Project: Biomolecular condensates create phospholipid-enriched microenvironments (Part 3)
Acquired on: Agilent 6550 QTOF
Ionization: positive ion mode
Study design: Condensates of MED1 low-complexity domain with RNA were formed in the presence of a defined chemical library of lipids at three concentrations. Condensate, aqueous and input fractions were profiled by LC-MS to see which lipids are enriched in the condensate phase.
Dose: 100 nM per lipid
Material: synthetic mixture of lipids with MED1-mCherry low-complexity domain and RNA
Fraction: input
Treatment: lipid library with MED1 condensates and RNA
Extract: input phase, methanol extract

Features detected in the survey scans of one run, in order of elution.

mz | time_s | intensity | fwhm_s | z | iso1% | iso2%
473.265 | 1070 | 8.0e3 | 128 | - | - | -
111.054 | 1070 | 3.0e3 | 15 | - | - | -
278.147 | 1070 | 2.8e3 | 12 | - | - | -
365.259 | 1070 | 2.4e3 | 7 | - | - | -
339.289 | 1070 | 1.8e3 | 10 | - | - | -
292.191 | 1071 | 2.5e3 | 8 | - | - | -
243.168 | 1071 | 2.4e3 | 15 | - | - | -
300.939 | 1071 | 2.3e3 | 9 | - | - | -
301.251 | 1071 | 2.1e3 | 15 | - | - | -
197.117 | 1071 | 1.9e3 | 21 | - | - | -
257.114 | 1072 | 2.3e3 | 16 | - | - | -
245.188 | 1072 | 2.2e3 | 21 | - | - | -
339.066 | 1073 | 5.0e3 | 78 | - | - | -
231.096 | 1073 | 2.4e3 | 17 | - | - | -
256.999 | 1073 | 2.1e3 | 10 | - | - | -
289.214 | 1073 | 2.0e3 | 6 | - | - | -
356.318 | 1073 | 1.8e3 | 9 | - | - | -
179.142 | 1073 | 1.8e3 | 6 | - | - | -
122.096 | 1074 | 8.1e3 | 96 | - | - | -
289.249 | 1074 | 4.1e3 | 16 | - | - | -
227.128 | 1074 | 4.1e3 | 30 | - | - | -
273.178 | 1074 | 3.7e3 | 42 | - | - | -
328.251 | 1074 | 3.0e3 | 15 | - | - | -
280.207 | 1074 | 2.8e3 | 34 | - | - | -
191.109 | 1074 | 2.4e3 | 9 | - | - | -
134.101 | 1074 | 2.4e3 | 16 | - | - | -
144.985 | 1075 | 3.7e3 | 61 | - | - | -
367.257 | 1075 | 2.9e3 | 11 | - | - | -
598.955 | 1075 | 2.0e3 | 31 | - | - | -
148.982 | 1075 | 2.0e3 | 10 | - | - | -
305.246 | 1076 | 3.8e3 | 16 | - | - | -
375.215 | 1076 | 3.7e3 | 63 | - | - | -
308.189 | 1077 | 2.1e3 | 20 | - | - | -
427.353 | 1077 | 2.0e3 | 12 | - | - | -
270.002 | 1078 | 8.5e3 | 49 | - | - | -
331.023 | 1078 | 2.1e3 | 13 | - | - | -
457.042 | 1079 | 3.9e3 | 62 | - | - | -
289.245 | 1079 | 3.5e3 | 14 | - | - | -
485.012 | 1079 | 3.0e3 | 51 | - | - | -
285.108 | 1079 | 2.2e3 | 17 | - | - | -
319.186 | 1079 | 2.1e3 | 9 | - | - | -
207.137 | 1079 | 1.9e3 | 14 | - | - | -
448.999 | 1079 | 1.9e3 | 11 | - | - | -
177.014 | 1080 | 1.8e4 | 82 | - | - | -
187.999 | 1080 | 8.7e3 | 61 | - | - | -
159.000 | 1080 | 7.6e3 | 55 | - | - | -
120.987 | 1080 | 6.2e3 | 72 | - | - | -
479.024 | 1080 | 5.1e3 | 55 | - | - | -
433.005 | 1080 | 4.8e3 | 32 | - | - | -
167.079 | 1080 | 4.3e3 | 76 | - | - | -
393.297 | 1080 | 3.9e3 | 69 | - | - | -
357.204 | 1080 | 2.8e3 | 30 | - | - | -
257.114 | 1080 | 2.6e3 | 8 | - | - | -
300.255 | 1080 | 1.7e3 | 14 | - | - | -
381.026 | 1081 | 3.5e4 | 72 | - | - | -
395.042 | 1081 | 1.1e4 | 64 | - | - | -
226.988 | 1081 | 1.1e4 | 51 | - | - | -
397.160 | 1081 | 7.7e3 | 72 | 1 | 25 | -
140.068 | 1081 | 5.1e3 | 54 | - | - | -
259.016 | 1081 | 4.1e3 | 57 | - | - | -
278.265 | 1081 | 3.4e3 | 22 | - | - | -
189.000 | 1081 | 2.1e3 | 18 | - | - | -
420.245 | 1081 | 1.6e3 | 7 | - | - | -
345.275 | 1081 | 1.6e3 | 9 | - | - | -
673.116 | 1082 | 1.9e4 | 131 | - | - | -
695.098 | 1082 | 1.6e4 | 106 | - | - | -
62.981 | 1082 | 5.7e3 | 58 | - | - | -
501.006 | 1082 | 4.3e3 | 47 | - | - | -
349.233 | 1082 | 2.8e3 | 43 | - | - | -
141.065 | 1082 | 2.8e3 | 56 | - | - | -
215.164 | 1082 | 2.4e3 | 43 | - | - | -
319.266 | 1082 | 2.3e3 | 9 | - | - | -
140.959 | 1083 | 1.1e4 | 71 | - | - | -
687.132 | 1083 | 6.2e3 | 84 | - | - | -
199.170 | 1083 | 4.5e3 | 46 | - | - | -
289.104 | 1083 | 2.9e3 | 9 | - | - | -
354.284 | 1083 | 2.5e3 | 10 | - | - | -
250.185 | 1083 | 2.4e3 | 28 | - | - | -
243.165 | 1083 | 2.2e3 | 16 | - | - | -
361.021 | 1083 | 1.9e3 | 14 | - | - | -
270.143 | 1083 | 1.9e3 | 17 | - | - | -
76.997 | 1084 | 1.1e4 | 73 | - | - | -
289.141 | 1084 | 9.2e3 | 96 | - | - | -
105.995 | 1084 | 8.0e3 | 69 | - | - | -
128.953 | 1084 | 6.9e3 | 58 | - | - | -
716.492 | 1084 | 4.3e3 | 76 | - | - | -
299.256 | 1084 | 4.1e3 | 33 | - | - | -
243.195 | 1084 | 3.2e3 | 51 | - | - | -
289.175 | 1084 | 3.0e3 | 44 | - | - | -
740.063 | 1084 | 2.9e3 | 60 | - | - | -
753.078 | 1084 | 2.9e3 | 54 | - | - | -
361.047 | 1084 | 2.7e3 | 44 | - | - | -
304.965 | 1084 | 2.5e3 | 18 | - | - | -
385.340 | 1084 | 2.3e3 | 11 | - | - | -
463.168 | 1084 | 2.2e3 | 28 | - | - | -
202.990 | 1084 | 1.9e3 | 19 | - | - | -
373.060 | 1085 | 3.1e4 | 82 | - | - | -
351.002 | 1085 | 1.6e4 | 49 | - | - | -
241.004 | 1085 | 1.1e4 | 52 | - | - | -
387.075 | 1085 | 6.0e3 | 67 | - | - | -
674.119 | 1085 | 4.9e3 | 84 | - | - | -
265.140 | 1085 | 3.8e3 | 8 | - | - | -
366.999 | 1085 | 3.3e3 | 51 | - | - | -
314.239 | 1085 | 3.1e3 | 51 | - | - | -
245.189 | 1085 | 2.8e3 | 9 | - | - | -
212.174 | 1085 | 2.1e3 | 12 | - | - | -
292.960 | 1085 | 2.0e3 | 8 | - | - | -
761.044 | 1086 | 6.0e3 | 66 | - | - | -
88.978 | 1086 | 5.4e3 | 57 | - | - | -
335.128 | 1086 | 5.1e3 | 37 | - | - | -
313.198 | 1086 | 5.0e3 | 13 | - | - | -
355.294 | 1086 | 4.7e3 | 67 | - | - | -
258.949 | 1086 | 4.6e3 | 62 | - | - | -
305.250 | 1086 | 3.7e3 | 11 | - | - | -
198.984 | 1086 | 2.7e3 | 18 | - | - | -
207.174 | 1086 | 2.6e3 | 24 | - | - | -
289.214 | 1086 | 2.5e3 | 6 | - | - | -
256.998 | 1086 | 2.0e3 | 13 | - | - | -
345.167 | 1087 | 9.2e3 | 105 | - | - | -
313.144 | 1087 | 4.3e3 | 73 | - | - | -
154.974 | 1087 | 4.1e3 | 53 | - | - | -
361.162 | 1087 | 2.0e3 | 5 | - | - | -
403.008 | 1088 | 1.3e4 | 51 | - | - | -
739.062 | 1088 | 9.5e3 | 74 | - | - | -
284.993 | 1088 | 7.6e3 | 43 | - | - | -
429.186 | 1088 | 5.1e3 | 73 | - | - | -
184.968 | 1088 | 4.9e3 | 64 | - | - | -
261.145 | 1088 | 3.7e3 | 69 | - | - | -
339.155 | 1088 | 3.2e3 | 41 | - | - | -
363.251 | 1088 | 3.1e3 | 68 | - | - | -
155.107 | 1088 | 3.1e3 | 44 | - | - | -
487.303 | 1088 | 3.1e3 | 62 | - | - | -
211.169 | 1088 | 2.7e3 | 13 | - | - | -
182.079 | 1088 | 2.3e3 | 8 | - | - | -
471.058 | 1088 | 2.3e3 | 44 | - | - | -
387.283 | 1088 | 2.2e3 | 7 | - | - | -
177.055 | 1088 | 2.2e3 | 28 | - | - | -
381.165 | 1089 | 1.3e4 | 81 | - | - | -
307.299 | 1089 | 7.2e3 | 43 | - | - | -
382.028 | 1089 | 4.9e3 | 71 | - | - | -
300.885 | 1089 | 4.7e3 | 59 | - | - | -
437.153 | 1089 | 4.5e3 | 57 | - | - | -
696.101 | 1089 | 4.4e3 | 73 | - | - | -
288.157 | 1089 | 3.1e3 | 64 | - | - | -
280.203 | 1089 | 3.0e3 | 37 | - | - | -
171.102 | 1089 | 2.8e3 | 25 | - | - | -
115.040 | 1089 | 2.8e3 | 26 | - | - | -
341.020 | 1089 | 2.3e3 | 13 | - | - | -
208.133 | 1089 | 2.3e3 | 16 | - | - | -
469.077 | 1089 | 2.1e3 | 12 | - | - | -
331.260 | 1089 | 1.8e3 | 7 | - | - | -
717.080 | 1090 | 1.2e4 | 86 | - | - | -
249.145 | 1090 | 4.6e3 | 54 | - | - | -
356.153 | 1090 | 3.7e3 | 61 | - | - | -
357.310 | 1090 | 2.5e3 | 62 | - | - | -
199.096 | 1090 | 2.3e3 | 19 | - | - | -
338.065 | 1091 | 2.2e4 | 103 | - | - | -
369.169 | 1091 | 8.2e3 | 20 | - | - | -
477.045 | 1091 | 4.2e3 | 46 | - | - | -
421.334 | 1091 | 2.8e3 | 46 | - | - | -
286.239 | 1091 | 2.1e3 | 12 | - | - | -
658.963 | 1091 | 2.0e3 | 29 | - | - | -
680.422 | 1092 | 5.0e3 | 68 | - | - | -
455.063 | 1092 | 3.4e3 | 50 | - | - | -
463.029 | 1092 | 3.4e3 | 47 | - | - | -
292.919 | 1092 | 2.7e3 | 53 | - | - | -
324.189 | 1092 | 2.5e3 | 8 | - | - | -
222.962 | 1092 | 2.4e3 | 29 | - | - | -
300.939 | 1092 | 2.3e3 | 23 | - | - | -
243.936 | 1092 | 2.1e3 | 20 | - | - | -
387.251 | 1092 | 2.1e3 | 10 | - | - | -
111.054 | 1092 | 2.0e3 | 7 | - | - | -
360.046 | 1093 | 1.1e4 | 93 | - | - | -
153.063 | 1093 | 6.6e3 | 83 | - | - | -
302.147 | 1093 | 6.3e3 | 75 | - | - | -
240.918 | 1093 | 5.6e3 | 57 | - | - | -
339.225 | 1093 | 4.7e3 | 58 | - | - | -
382.169 | 1093 | 3.1e3 | 58 | - | - | -
398.164 | 1093 | 2.2e3 | 10 | - | - | -
425.289 | 1094 | 1.3e4 | 126 | - | - | -
365.094 | 1094 | 1.3e4 | 123 | - | - | -
278.903 | 1094 | 7.1e3 | 77 | - | - | -
783.025 | 1094 | 4.3e3 | 62 | - | - | -
576.973 | 1094 | 3.3e3 | 58 | - | - | -
235.203 | 1094 | 3.2e3 | 58 | - | - | -
365.254 | 1094 | 2.4e3 | 11 | - | - | -
231.134 | 1094 | 2.2e3 | 17 | - | - | -
290.145 | 1094 | 2.0e3 | 12 | - | - | -
298.205 | 1094 | 2.0e3 | 11 | - | - | -
218.937 | 1095 | 1.8e4 | 79 | - | - | -
679.418 | 1095 | 1.1e4 | 71 | - | - | -
321.240 | 1095 | 5.1e3 | 62 | - | - | -
391.210 | 1095 | 3.4e3 | 65 | - | - | -
115.086 | 1095 | 2.6e3 | 45 | - | - | -
292.276 | 1095 | 2.5e3 | 21 | - | - | -
427.352 | 1095 | 2.2e3 | 10 | - | - | -
268.126 | 1095 | 2.1e3 | 17 | - | - | -
252.161 | 1095 | 1.8e3 | 11 | - | - | -
355.150 | 1096 | 1.7e4 | 79 | - | - | -
313.273 | 1096 | 4.0e3 | 53 | - | - | -
263.163 | 1096 | 3.7e3 | 66 | - | - | -
259.165 | 1096 | 3.3e3 | 55 | - | - | -
319.261 | 1096 | 2.8e3 | 60 | - | - | -
630.155 | 1096 | 2.2e3 | 12 | - | - | -
231.061 | 1097 | 1.3e4 | 89 | - | - | -
709.114 | 1097 | 4.8e3 | 73 | - | - | -
318.915 | 1097 | 3.1e3 | 13 | - | - | -
219.936 | 1097 | 2.5e3 | 40 | - | - | -
231.096 | 1097 | 2.5e3 | 17 | - | - | -
455.312 | 1097 | 1.8e3 | 8 | - | - | -
232.952 | 1098 | 5.2e3 | 64 | - | - | -
303.156 | 1098 | 4.1e3 | 59 | - | - | -
731.096 | 1098 | 4.0e3 | 66 | - | - | -
426.293 | 1098 | 3.7e3 | 72 | - | - | -
718.082 | 1098 | 3.6e3 | 63 | - | - | -
373.267 | 1098 | 2.8e3 | 36 | - | - | -
210.157 | 1098 | 2.4e3 | 6 | - | - | -
292.960 | 1098 | 1.9e3 | 8 | - | - | -
301.142 | 1099 | 3.2e4 | 106 | - | - | -
313.237 | 1099 | 1.1e4 | 141 | - | - | -
374.063 | 1099 | 4.7e3 | 71 | - | - | -
313.064 | 1099 | 3.9e3 | 50 | - | - | -
257.114 | 1099 | 3.4e3 | 26 | - | - | -
275.197 | 1099 | 2.4e3 | 39 | - | - | -
244.933 | 1100 | 8.2e3 | 86 | - | - | -
305.172 | 1100 | 7.6e3 | 80 | - | - | -
665.150 | 1100 | 5.7e3 | 84 | - | - | -
335.127 | 1100 | 5.2e3 | 34 | - | - | -
413.270 | 1100 | 4.9e3 | 46 | - | - | -
287.197 | 1100 | 3.6e3 | 69 | - | - | -
217.082 | 1100 | 3.5e3 | 71 | - | - | -
711.408 | 1100 | 3.2e3 | 64 | - | - | -
327.079 | 1100 | 3.2e3 | 62 | - | - | -
345.238 | 1100 | 2.8e3 | 65 | - | - | -
397.341 | 1100 | 2.6e3 | 53 | - | - | -
361.198 | 1100 | 2.6e3 | 52 | - | - | -
197.119 | 1100 | 2.4e3 | 15 | - | - | -
715.489 | 1101 | 8.4e3 | 102 | - | - | -
251.162 | 1101 | 5.3e3 | 76 | - | - | -
296.209 | 1101 | 5.2e3 | 48 | - | - | -
281.137 | 1101 | 5.1e3 | 69 | - | - | -
263.199 | 1101 | 4.8e3 | 75 | - | - | -
289.249 | 1101 | 4.1e3 | 24 | - | - | -
275.125 | 1101 | 4.0e3 | 60 | - | - | -
217.105 | 1101 | 3.9e3 | 32 | - | - | -
323.153 | 1101 | 2.6e3 | 10 | - | - | -
675.467 | 1101 | 2.5e3 | 32 | - | - | -
372.318 | 1101 | 2.1e3 | 10 | - | - | -
296.107 | 1101 | 2.0e3 | 8 | - | - | -
328.286 | 1101 | 2.0e3 | 6 | - | - | -
345.275 | 1101 | 1.9e3 | 8 | - | - | -
401.301 | 1101 | 1.9e3 | 12 | - | - | -
316.161 | 1102 | 1.7e4 | 98 | - | - | -
269.209 | 1102 | 1.1e4 | 131 | - | - | -
308.153 | 1102 | 6.2e3 | 69 | - | - | -
259.199 | 1102 | 4.7e3 | 26 | - | - | -
323.218 | 1102 | 4.1e3 | 70 | - | - | -
923.013 | 1102 | 3.4e3 | 66 | - | - | -
346.171 | 1102 | 2.6e3 | 29 | - | - | -
319.187 | 1102 | 2.4e3 | 16 | - | - | -
775.060 | 1102 | 1.9e3 | 12 | - | - | -
285.206 | 1103 | 1.2e4 | 127 | - | - | -
297.240 | 1103 | 9.5e3 | 109 | - | - | -
331.151 | 1103 | 8.1e3 | 89 | - | - | -
233.079 | 1103 | 6.8e3 | 81 | - | - | -
419.241 | 1103 | 5.8e3 | 73 | - | - | -
318.177 | 1103 | 4.7e3 | 73 | - | - | -
129.102 | 1103 | 3.5e3 | 68 | - | - | -
270.174 | 1103 | 2.8e3 | 21 | - | - | -
199.133 | 1103 | 2.7e3 | 36 | - | - | -
285.132 | 1103 | 2.7e3 | 21 | - | - | -
285.108 | 1103 | 2.1e3 | 10 | - | - | -
443.339 | 1103 | 2.1e3 | 8 | - | - | -
300.223 | 1103 | 2.1e3 | 8 | - | - | -
179.106 | 1103 | 1.9e3 | 16 | - | - | -
277.143 | 1104 | 1.7e4 | 69 | 1 | 26 | -
359.184 | 1104 | 5.0e3 | 39 | - | - | -
238.142 | 1104 | 4.1e3 | 16 | - | - | -
305.208 | 1104 | 3.3e3 | 66 | - | - | -
339.039 | 1104 | 3.2e3 | 66 | - | - | -
344.222 | 1104 | 2.8e3 | 24 | - | - | -
1031.153 | 1104 | 2.2e3 | 14 | - | - | -
324.189 | 1104 | 1.9e3 | 11 | - | - | -
81.031 | 1105 | 1.1e4 | 95 | - | - | -
310.236 | 1105 | 8.1e3 | 9 | - | - | -
301.213 | 1105 | 5.0e3 | 80 | - | - | -
341.274 | 1105 | 4.4e3 | 48 | - | - | -
264.196 | 1105 | 4.0e3 | 72 | - | - | -
266.181 | 1105 | 2.4e3 | 14 | - | - | -
179.069 | 1105 | 2.2e3 | 15 | - | - | -
317.172 | 1106 | 2.1e4 | 97 | - | - | -
199.176 | 1106 | 7.1e3 | 41 | - | - | -
281.173 | 1106 | 7.0e3 | 91 | - | - | -
287.234 | 1106 | 4.8e3 | 33 | - | - | -
273.175 | 1106 | 4.5e3 | 7 | - | - | -
271.199 | 1106 | 3.5e3 | 51 | - | - | -
399.319 | 1106 | 3.2e3 | 36 | - | - | -
167.106 | 1106 | 3.1e3 | 66 | - | - | -
111.089 | 1106 | 3.0e3 | 9 | - | - | -
245.189 | 1106 | 2.8e3 | 19 | - | - | -
308.301 | 1106 | 2.4e3 | 59 | - | - | -
341.307 | 1106 | 2.3e3 | 14 | - | - | -
306.262 | 1106 | 2.3e3 | 20 | - | - | -
317.941 | 1106 | 2.2e3 | 10 | - | - | -
230.175 | 1106 | 2.1e3 | 6 | - | - | -
291.157 | 1107 | 2.0e4 | 86 | 1 | 19 | -
331.188 | 1107 | 1.2e4 | 99 | - | - | -
332.185 | 1107 | 1.1e4 | 99 | - | - | -
321.315 | 1107 | 5.4e3 | 76 | - | - | -
255.194 | 1107 | 4.3e3 | 76 | - | - | -
228.232 | 1107 | 4.1e3 | 72 | - | - | -
131.082 | 1107 | 3.2e3 | 49 | - | - | -
323.257 | 1107 | 3.0e3 | 59 | - | - | -
232.157 | 1107 | 3.0e3 | 12 | - | - | -
211.171 | 1107 | 2.7e3 | 7 | - | - | -
215.163 | 1107 | 2.6e3 | 17 | - | - | -
359.292 | 1107 | 2.3e3 | 11 | - | - | -
241.107 | 1107 | 2.1e3 | 11 | - | - | -
305.246 | 1108 | 4.4e3 | 35 | - | - | -
321.204 | 1108 | 3.5e3 | 58 | - | - | -
349.271 | 1108 | 3.4e3 | 64 | - | - | -
365.188 | 1108 | 3.3e3 | 5 | - | - | -
361.047 | 1108 | 2.3e3 | 12 | - | - | -
115.085 | 1108 | 2.1e3 | 8 | - | - | -
267.195 | 1109 | 4.9e3 | 72 | - | - | -
260.162 | 1109 | 3.2e3 | 37 | - | - | -
203.143 | 1109 | 3.1e3 | 41 | - | - | -
385.133 | 1109 | 3.1e3 | 62 | - | - | -
321.275 | 1109 | 3.0e3 | 58 | - | - | -
218.139 | 1109 | 2.6e3 | 51 | - | - | -
245.079 | 1109 | 2.5e3 | 45 | - | - | -
191.142 | 1109 | 1.9e3 | 17 | - | - | -
363.178 | 1110 | 1.2e4 | 107 | - | - | -
352.081 | 1110 | 9.8e3 | 99 | - | - | -
391.284 | 1110 | 4.4e3 | 79 | - | - | -
299.256 | 1110 | 4.1e3 | 19 | - | - | -
354.239 | 1110 | 3.6e3 | 64 | - | - | -
328.253 | 1110 | 2.6e3 | 36 | - | - | -
195.066 | 1110 | 2.6e3 | 38 | - | - | -
254.146 | 1110 | 2.6e3 | 33 | - | - | -
303.227 | 1110 | 2.4e3 | 7 | - | - | -
290.145 | 1110 | 1.7e3 | 7 | - | - | -
119.086 | 1111 | 9.0e3 | 111 | - | - | -
176.139 | 1111 | 9.0e3 | 109 | - | - | -
255.158 | 1111 | 5.9e3 | 88 | - | - | -
265.142 | 1111 | 5.0e3 | 71 | - | - | -
211.095 | 1111 | 4.3e3 | 74 | - | - | -
191.107 | 1111 | 3.4e3 | 49 | - | - | -
155.071 | 1111 | 2.9e3 | 19 | - | - | -
148.998 | 1111 | 2.6e3 | 9 | - | - | -
289.214 | 1111 | 2.4e3 | 14 | - | - | -
299.223 | 1112 | 6.9e3 | 29 | - | - | -
296.211 | 1112 | 5.7e3 | 25 | - | - | -
357.128 | 1112 | 5.3e3 | 84 | - | - | -
241.179 | 1112 | 4.7e3 | 71 | - | - | -
253.107 | 1112 | 3.8e3 | 54 | - | - | -
232.154 | 1112 | 3.3e3 | 16 | - | - | -
261.221 | 1112 | 3.1e3 | 45 | - | - | -
357.202 | 1112 | 3.0e3 | 16 | - | - | -
298.205 | 1112 | 2.2e3 | 9 | - | - | -
210.155 | 1112 | 2.2e3 | 11 | - | - | -
223.095 | 1113 | 8.3e3 | 101 | - | - | -
198.159 | 1113 | 7.1e3 | 95 | - | - | -
313.195 | 1113 | 5.8e3 | 6 | - | - | -
341.241 | 1113 | 4.3e3 | 16 | - | - | -
319.224 | 1113 | 3.5e3 | 64 | - | - | -
289.106 | 1113 | 3.5e3 | 63 | - | - | -
197.080 | 1113 | 2.9e3 | 53 | - | - | -
359.249 | 1113 | 2.7e3 | 14 | - | - | -
365.253 | 1113 | 2.3e3 | 11 | - | - | -
319.151 | 1113 | 1.9e3 | 11 | - | - | -
260.188 | 1113 | 1.8e3 | 6 | - | - | -
222.961 | 1113 | 1.8e3 | 9 | - | - | -
307.148 | 1114 | 3.8e4 | 57 | - | - | -
185.155 | 1114 | 4.4e3 | 31 | - | - | -
273.179 | 1114 | 4.0e3 | 28 | - | - | -
275.236 | 1114 | 3.1e3 | 52 | - | - | -
181.122 | 1114 | 2.7e3 | 29 | - | - | -
397.268 | 1114 | 2.4e3 | 8 | - | - | -
322.912 | 1115 | 5.8e3 | 82 | - | - | -
265.105 | 1115 | 4.7e3 | 66 | - | - | -
289.245 | 1115 | 4.5e3 | 5 | - | - | -
201.112 | 1115 | 3.6e3 | 66 | - | - | -
345.201 | 1115 | 3.5e3 | 56 | - | - | -
207.174 | 1115 | 3.2e3 | 9 | - | - | -
354.283 | 1115 | 2.8e3 | 21 | - | - | -
451.316 | 1115 | 2.7e3 | 58 | - | - | -
279.202 | 1116 | 1.3e4 | 231 | - | - | -
249.184 | 1116 | 9.2e3 | 136 | - | - | -
282.279 | 1116 | 3.5e3 | 63 | - | - | -
195.102 | 1117 | 5.3e3 | 84 | - | - | -
297.278 | 1117 | 4.1e3 | 71 | - | - | -
263.126 | 1117 | 3.4e3 | 71 | - | - | -
318.915 | 1117 | 3.2e3 | 17 | - | - | -
401.212 | 1117 | 2.8e3 | 38 | - | - | -
382.243 | 1117 | 2.2e3 | 44 | - | - | -
209.079 | 1118 | 1.1e4 | 102 | - | - | -
341.275 | 1118 | 5.2e3 | 10 | - | - | -
241.178 | 1118 | 4.5e3 | 12 | - | - | -
253.178 | 1118 | 4.0e3 | 69 | - | - | -
